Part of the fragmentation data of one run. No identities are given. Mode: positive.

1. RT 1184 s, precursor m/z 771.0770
#m/z, 相対強度
146.9820, 31
147.0658, 11
149.0450, 57
167.0556, 9
184.0736, 93
221.0846, 25
239.0954, 9
281.0514, 13
299.0617, 10
460.9520, 37
565.5113, 11
587.4929, 15
594.9373, 100
608.9897, 9

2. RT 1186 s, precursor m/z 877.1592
#m/z, 相対強度
577.6232, 4
746.6945, 28
757.1246, 5
759.0204, 5
759.8151, 10
771.0887, 100
787.1255, 68
789.1888, 5
790.1004, 5
794.7817, 4
845.2696, 17
859.2881, 39
860.4033, 5
861.4177, 7

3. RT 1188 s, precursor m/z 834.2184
#m/z, 相対強度
184.0452, 94
223.0724, 6
266.9452, 16
281.0240, 10
284.9442, 9
341.0215, 24
355.0383, 65
371.0927, 100
429.0812, 63
445.0992, 59
447.0598, 12
773.8004, 7
774.5827, 32
775.6467, 8

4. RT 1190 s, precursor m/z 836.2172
#m/z, 相対強度
184.1026, 100
185.1044, 19
355.1034, 26
356.0926, 17
357.1013, 21
371.1296, 43
372.1316, 24
373.2054, 29
429.2039, 23
430.1490, 18
431.1250, 30
445.1519, 17
446.2297, 17
447.2326, 30

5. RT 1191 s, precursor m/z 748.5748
#m/z, 相対強度
184.0625, 100
185.0480, 22
186.0350, 8
364.3157, 5
623.6379, 7
624.5549, 17

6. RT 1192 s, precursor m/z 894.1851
#m/z, 相対強度
708.9186, 2
757.1436, 2
771.1747, 24
787.1355, 48
808.7897, 4
834.8459, 3
845.3040, 7
859.2159, 7
861.3191, 4
875.7090, 9
877.0955, 100
878.1568, 4

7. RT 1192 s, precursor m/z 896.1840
#m/z, 相対強度
772.4034, 3
773.0788, 16
787.3885, 5
788.9941, 39
810.6235, 3
836.7276, 2
847.2482, 14
860.5706, 2
861.2786, 6
862.9265, 5
877.4487, 8
879.0231, 100
879.8445, 3

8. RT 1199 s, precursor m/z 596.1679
#m/z, 相対強度
147.0659, 3
149.0451, 14
221.0846, 29
225.0433, 2
239.0953, 10
266.9993, 9
281.0515, 18
285.0100, 26
299.0621, 15
344.9772, 4
355.0705, 100
400.9853, 14
415.0372, 11
418.9958, 5

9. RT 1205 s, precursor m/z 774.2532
#m/z, 相対強度
184.0608, 100
185.0648, 17
281.0334, 16
297.1636, 13
341.0025, 11
355.0768, 42
371.1057, 72
385.3233, 8
390.2976, 23
429.1068, 27
445.1419, 76
519.1628, 21
649.5685, 29
650.5610, 12

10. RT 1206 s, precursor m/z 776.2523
#m/z, 相対強度
184.0734, 73
223.0638, 28
281.0515, 38
285.0101, 45
287.0069, 23
299.0622, 33
341.0188, 34
343.0160, 29
355.0705, 100
356.0715, 56
357.0682, 93
359.0292, 24
361.0266, 28
635.4999, 22

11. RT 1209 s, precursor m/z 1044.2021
#m/z, 相対強度
832.7274, 11
833.7979, 5
874.6945, 5
905.2670, 6
908.7501, 6
921.4457, 6
956.3088, 6
959.6315, 6
983.9682, 9
984.7895, 10
993.2142, 88
1009.0559, 100
1025.7693, 6
1026.8434, 8

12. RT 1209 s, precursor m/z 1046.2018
#m/z, 相対強度
762.5635, 5
789.6841, 7
829.9501, 5
902.2326, 5
907.2221, 15
939.3759, 7
964.6496, 5
986.7048, 6
995.1959, 100
1002.8000, 7
1010.5666, 27
1011.2908, 83
1028.1248, 8
1029.1218, 11

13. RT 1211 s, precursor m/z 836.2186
#m/z, 相対強度
184.0917, 100
185.0395, 13
629.6673, 7
650.6929, 3
651.5942, 33
652.6463, 4
728.7849, 3
738.4377, 4
749.6817, 6
775.7950, 4
776.5901, 25
777.6055, 7
817.8311, 3
819.2056, 36

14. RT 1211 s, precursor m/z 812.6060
#m/z, 相対強度
184.0829, 100
185.0292, 16

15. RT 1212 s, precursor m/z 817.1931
#m/z, 相対強度
221.1064, 5
489.1885, 4
549.1158, 4
609.1297, 5
623.1073, 22
631.6515, 14
675.4885, 6
697.1175, 28
711.1549, 100
727.1633, 56
757.6983, 10
785.2159, 32
799.2492, 27
801.1306, 11

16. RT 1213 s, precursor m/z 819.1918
#m/z, 相対強度
625.1725, 22
677.6609, 13
678.6920, 7
699.1461, 41
711.4295, 8
712.2689, 13
713.2020, 100
728.2484, 14
729.2211, 68
759.6056, 35
760.6171, 18
787.3091, 49
801.2811, 43
803.3008, 9

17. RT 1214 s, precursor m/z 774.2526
#m/z, 相対強度
184.0351, 100
185.0534, 17
281.0153, 4
297.1366, 4
341.1297, 2
355.0524, 10
371.1032, 19
390.3270, 3
429.1372, 8
445.0894, 19
519.1938, 6
649.6423, 11
650.5768, 4

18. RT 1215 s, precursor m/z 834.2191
#m/z, 相対強度
184.0368, 22
505.2119, 3
649.7000, 4
650.6689, 6
651.6659, 3
697.1796, 3
727.2117, 10
743.1399, 5
774.5942, 58
775.5718, 19
785.2030, 4
801.2776, 3
815.8182, 4
817.1778, 100

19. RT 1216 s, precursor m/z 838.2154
#m/z, 相対強度
184.0795, 65
185.1430, 6
341.2882, 4
630.8845, 6
652.8069, 12
653.7369, 100
731.1732, 15
750.6828, 4
756.9044, 4
778.7282, 14
789.3171, 8
819.0201, 6
820.0980, 14
821.1808, 92

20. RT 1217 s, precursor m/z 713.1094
#m/z, 相対強度
147.0651, 13
149.0450, 66
167.0553, 12
221.0849, 39
239.0939, 10
400.9788, 14
402.9821, 15
420.9908, 12
460.9482, 16
461.9488, 11
462.9506, 24
534.9728, 14
535.9717, 20
536.9695, 100

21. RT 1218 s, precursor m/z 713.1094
#m/z, 相対強度
221.0924, 16
223.1105, 5
417.1273, 9
489.1821, 11
490.0861, 12
491.1584, 30
537.0319, 7
549.2037, 6
550.1453, 10
551.0552, 41
623.1603, 7
624.1930, 19
625.0928, 100
695.6478, 9

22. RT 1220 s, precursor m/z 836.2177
#m/z, 相対強度
184.0941, 100
185.1511, 11
506.4391, 6
554.3461, 4
650.9725, 5
651.7344, 43
729.3464, 7
745.3894, 7
749.8510, 8
776.6451, 17
777.6458, 8
787.2285, 6
802.9183, 4
819.1702, 85

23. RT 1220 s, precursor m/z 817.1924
#m/z, 相対強度
623.1700, 17
631.7142, 6
675.6616, 11
688.6969, 13
697.0811, 22
710.5294, 8
711.1703, 67
727.1483, 42
757.5898, 100
758.6013, 47
773.7160, 7
785.2312, 23
799.1652, 23
801.1910, 9

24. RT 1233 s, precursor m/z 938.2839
#m/z, 相対強度
149.0449, 16
221.0846, 8
223.0637, 12
225.0433, 16
237.0795, 68
266.9988, 13
281.0513, 33
285.0099, 39
299.0617, 29
341.0181, 46
355.0705, 100
359.0287, 43
415.0374, 7
429.0888, 14

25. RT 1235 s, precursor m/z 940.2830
#m/z, 相対強度
355.0458, 33
356.0580, 17
357.0573, 19
371.0643, 12
373.0988, 10
429.0372, 64
430.0673, 36
431.0637, 49
447.0955, 9
505.1647, 10
521.2426, 8
890.0746, 16
891.2260, 100
905.2174, 37

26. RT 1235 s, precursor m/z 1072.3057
#m/z, 相対強度
267.0324, 12
281.0397, 27
299.0174, 8
341.0585, 16
355.0955, 100
371.1478, 24
429.1040, 67
445.1345, 23
503.1021, 60
519.1777, 8
577.1378, 16
1035.6302, 10
1036.7026, 27
1037.3560, 85

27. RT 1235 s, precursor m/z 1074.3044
#m/z, 相対強度
281.1882, 18
341.0648, 18
355.0817, 68
356.0504, 35
357.0887, 37
429.0789, 37
430.0541, 21
431.1423, 19
445.1726, 16
503.1205, 22
504.1609, 19
505.1666, 33
1038.7625, 62
1039.4009, 100

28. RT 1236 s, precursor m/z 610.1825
#m/z, 相対強度
147.0660, 3
149.0452, 15
221.0848, 29
239.0954, 11
266.9995, 8
281.0517, 18
285.0101, 24
299.0623, 16
326.9664, 2
344.9774, 4
355.0706, 100
400.9854, 15
415.0376, 11
418.9959, 6

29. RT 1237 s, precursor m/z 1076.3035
#m/z, 相対強度
281.2327, 12
355.1165, 39
356.1456, 22
357.1421, 24
359.1060, 13
429.1703, 19
430.1708, 20
431.1835, 35
498.5259, 15
499.4906, 14
504.1472, 15
505.1490, 12
1040.0879, 28
1041.2844, 100

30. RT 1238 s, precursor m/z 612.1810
#m/z, 相対強度
149.0449, 24
221.0845, 39
223.0812, 13
239.0952, 13
281.0513, 17
283.0486, 12
285.0099, 27
287.0067, 15
299.0622, 17
355.0704, 74
356.0711, 56
357.0679, 100
402.9831, 18
417.0352, 13

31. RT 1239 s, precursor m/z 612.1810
#m/z, 相対強度
221.0990, 6
222.1344, 2
281.1062, 5
282.1120, 3
283.0999, 4
355.1480, 76
356.1724, 65
357.1265, 100
371.1583, 4
372.1664, 3
373.1533, 5
578.3245, 3
579.2421, 9
595.2429, 5

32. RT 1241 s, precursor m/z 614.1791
#m/z, 相対強度
149.0450, 22
221.0845, 25
222.0850, 15
223.0811, 24
283.0484, 19
287.0070, 24
301.0594, 15
355.0704, 23
356.0707, 34
357.0681, 100
358.0681, 50
359.0658, 53
402.9825, 12
404.9803, 12

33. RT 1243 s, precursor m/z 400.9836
#m/z, 相対強度
223.7861, 6
236.2699, 11
244.9942, 9
293.2726, 5
294.2265, 10
295.2990, 32
296.3260, 20
300.1905, 24
316.1174, 7
321.2453, 100
322.3318, 96
382.2967, 8
383.1998, 15
386.0887, 21

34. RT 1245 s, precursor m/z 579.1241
#m/z, 相対強度
221.1036, 100
222.1872, 32
223.1548, 36
239.0272, 20
265.1824, 11
281.0741, 21
283.0879, 40
355.1534, 44
356.1245, 48
357.1479, 89
415.0522, 20
416.0023, 14
417.1483, 61
491.0777, 69

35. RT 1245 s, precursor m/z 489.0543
#m/z, 相対強度
90.0763, 2
122.9894, 2
141.9571, 2
147.0661, 4
149.0450, 20
150.0930, 2
232.0713, 2
250.2672, 2
266.9508, 2
336.7989, 3
400.9854, 100
418.9955, 40
489.0550, 3

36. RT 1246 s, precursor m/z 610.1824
#m/z, 相対強度
147.0659, 3
149.0450, 15
167.0556, 2
221.0846, 29
239.0952, 10
266.9993, 8
281.0515, 18
285.0099, 23
299.0621, 16
344.9771, 4
355.0704, 100
400.9850, 13
415.0372, 10
418.9954, 5

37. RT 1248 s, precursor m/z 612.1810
#m/z, 相対強度
149.0451, 24
221.0846, 32
223.0812, 15
281.0515, 18
283.0490, 13
285.0099, 23
287.0069, 17
299.0623, 17
301.0592, 11
355.0705, 66
356.0708, 47
357.0681, 100
402.9837, 18
417.0358, 12

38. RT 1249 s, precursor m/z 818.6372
#m/z, 相対強度
184.1106, 10
504.5463, 2
633.7786, 12
666.0901, 2
677.5580, 100
730.1071, 2
731.0914, 3
760.0488, 5
760.7034, 64
775.6857, 3

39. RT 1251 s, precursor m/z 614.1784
#m/z, 相対強度
149.0451, 27
151.0414, 16
221.0844, 31
222.0852, 17
223.0813, 31
283.0490, 23
287.0068, 31
301.0593, 18
355.0703, 22
356.0706, 28
357.0681, 100
358.0682, 52
359.0657, 75
404.9810, 19

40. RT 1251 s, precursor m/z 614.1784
#m/z, 相対強度
221.1674, 3
223.2313, 6
268.9706, 3
283.0950, 5
355.1049, 21
356.0959, 24
357.0703, 100
358.0869, 45
359.0716, 63
373.1763, 5
374.1644, 3
375.1185, 4
581.1549, 14
597.2395, 7

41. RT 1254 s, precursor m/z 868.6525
#m/z, 相対強度
504.3916, 9
586.5087, 2
683.7786, 11
808.7465, 11
809.5706, 2
810.7281, 100

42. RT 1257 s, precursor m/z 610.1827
#m/z, 相対強度
149.0451, 18
167.0556, 3
221.0847, 33
239.0954, 12
266.9994, 11
281.0514, 21
285.0100, 32
299.0622, 18
326.9664, 3
344.9771, 5
355.0706, 100
400.9853, 17
415.0371, 8
418.9956, 6

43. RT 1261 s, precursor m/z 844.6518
#m/z, 相対強度
476.4135, 4
504.4118, 3
658.7387, 3
659.6592, 71
660.2963, 3
683.1345, 4
701.2682, 4
702.2192, 3
703.6537, 28
757.0973, 5
784.6166, 15
785.6912, 13
786.6482, 100
826.6260, 5

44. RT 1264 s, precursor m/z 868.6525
#m/z, 相対強度
504.4115, 14
530.4059, 3
586.3060, 3
683.6097, 100
770.7202, 3
783.6208, 30
808.6352, 29
809.6942, 5
810.6772, 44
832.7290, 3
850.7642, 2

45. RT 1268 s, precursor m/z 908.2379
#m/z, 相対強度
149.0451, 10
207.0324, 3
223.0640, 18
225.0434, 13
266.9995, 12
281.0515, 32
285.0100, 33
299.0622, 30
341.0182, 31
355.0706, 100
359.0290, 32
371.1018, 5
415.0375, 3
429.0891, 12

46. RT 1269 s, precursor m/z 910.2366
#m/z, 相対強度
223.0643, 18
225.0439, 15
281.0513, 35
285.0102, 43
299.0618, 31
341.0177, 31
342.0186, 14
343.0181, 15
355.0704, 100
356.0707, 43
357.0680, 49
359.0293, 27
360.0290, 15
361.0271, 14

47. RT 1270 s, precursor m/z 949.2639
#m/z, 相対強度
666.3575, 3
683.1730, 3
757.1862, 6
771.1403, 8
808.7277, 3
845.1628, 32
859.1390, 3
863.7116, 4
867.5393, 4
888.5934, 3
889.6511, 5
931.1920, 6
932.0451, 10
933.2133, 100

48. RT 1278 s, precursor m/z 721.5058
#m/z, 相対強度
184.0519, 88
405.4348, 17
574.7800, 24
578.7533, 25
579.7266, 21
580.6525, 100
596.7111, 20
597.6357, 27
661.7565, 29
663.5433, 27
675.7164, 26
685.6358, 28
702.5706, 27
703.7560, 82

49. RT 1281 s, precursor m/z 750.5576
#m/z, 相対強度
184.0695, 100
185.0801, 19
186.1716, 3
625.6409, 22
626.6157, 13
651.6781, 13
652.7462, 4
663.6209, 12
732.8044, 2

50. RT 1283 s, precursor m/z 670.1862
#m/z, 相対強度
147.0659, 7
149.0451, 37
221.0847, 41
225.0434, 31
239.0953, 16
266.9995, 10
281.0516, 18
285.0100, 28
299.0622, 16
341.0183, 100
355.0707, 54
359.0291, 93
400.9853, 17
429.0891, 22

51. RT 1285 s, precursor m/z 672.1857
#m/z, 相対強度
149.0450, 66
221.0846, 65
225.0435, 44
285.0102, 29
341.0184, 83
342.0185, 51
343.0165, 98
355.0707, 51
356.0710, 29
357.0679, 65
359.0290, 92
360.0295, 47
361.0265, 100
431.0883, 32

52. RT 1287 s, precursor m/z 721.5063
#m/z, 相対強度
184.1032, 100
185.1913, 54
352.2905, 10
423.3749, 10
450.1672, 9
577.3975, 11
578.5086, 31
579.5648, 43
580.6447, 39
596.6054, 11
597.5961, 18
659.5570, 11
663.3564, 14
703.5401, 25

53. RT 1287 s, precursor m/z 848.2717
#m/z, 相対強度
149.0448, 13
184.0737, 26
223.0637, 15
225.0434, 10
266.9990, 16
281.0515, 33
285.0102, 39
299.0622, 27
341.0182, 36
355.0706, 100
359.0291, 30
415.0359, 3
429.0885, 8
664.5328, 6

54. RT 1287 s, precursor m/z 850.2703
#m/z, 相対強度
184.0735, 100
266.9996, 13
281.0516, 23
285.0095, 33
287.0062, 12
299.0625, 17
341.0174, 21
342.0194, 13
343.0143, 21
355.0705, 68
356.0703, 37
357.0679, 35
359.0291, 25
361.0278, 16

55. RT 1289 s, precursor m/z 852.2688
#m/z, 相対強度
149.0448, 8
184.0733, 100
185.0768, 14
282.0518, 5
285.0103, 8
287.0097, 8
341.0194, 8
343.0162, 8
355.0715, 16
356.0679, 7
357.0686, 15
358.0658, 6
361.0291, 6
668.5916, 10

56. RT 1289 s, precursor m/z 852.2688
#m/z, 相対強度
355.1464, 23
356.3422, 27
357.1069, 37
358.1788, 25
371.1172, 38
372.1168, 34
373.1074, 100
374.0938, 27
431.0834, 33
446.1507, 33
447.1548, 55
448.1534, 35
449.1274, 39
792.6813, 37

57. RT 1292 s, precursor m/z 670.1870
#m/z, 相対強度
149.0452, 35
221.0847, 43
225.0435, 32
239.0959, 12
267.0002, 9
281.0513, 19
285.0100, 24
299.0625, 16
341.0184, 99
355.0708, 56
359.0291, 100
400.9871, 14
429.0895, 23
651.6494, 12

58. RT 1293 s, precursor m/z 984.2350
#m/z, 相対強度
238.0246, 31
415.3679, 30
521.0983, 49
528.4346, 31
697.2388, 37
788.3134, 31
823.7129, 35
835.7983, 36
878.3583, 100
909.2147, 59
925.6294, 47
927.8171, 69
966.9786, 72
968.0650, 89

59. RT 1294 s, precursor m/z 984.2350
#m/z, 相対強度
516.1285, 49
641.7022, 40
796.7841, 56
801.7007, 45
832.6376, 42
834.8271, 49
877.3000, 45
881.8311, 48
896.0668, 100
899.5862, 44
923.9940, 44
926.5762, 43
966.9080, 53
968.0195, 70

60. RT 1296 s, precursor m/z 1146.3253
#m/z, 相対強度
281.0940, 14
341.0201, 10
355.1245, 39
356.0955, 19
371.1102, 6
372.1987, 7
429.2727, 35
430.2012, 15
503.0955, 17
504.2190, 10
577.0954, 5
1058.8771, 13
1111.0996, 14
1112.2489, 100

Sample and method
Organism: Homo sapiens
Acquired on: LTQ Orbitrap Velos
Time: 24 h
Method: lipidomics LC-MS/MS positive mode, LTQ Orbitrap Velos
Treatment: Ebola virus infection
Material: hepatocarcinoma cell line cells
Extract: chloroform/methanol lipid phase (MPLEx)
Data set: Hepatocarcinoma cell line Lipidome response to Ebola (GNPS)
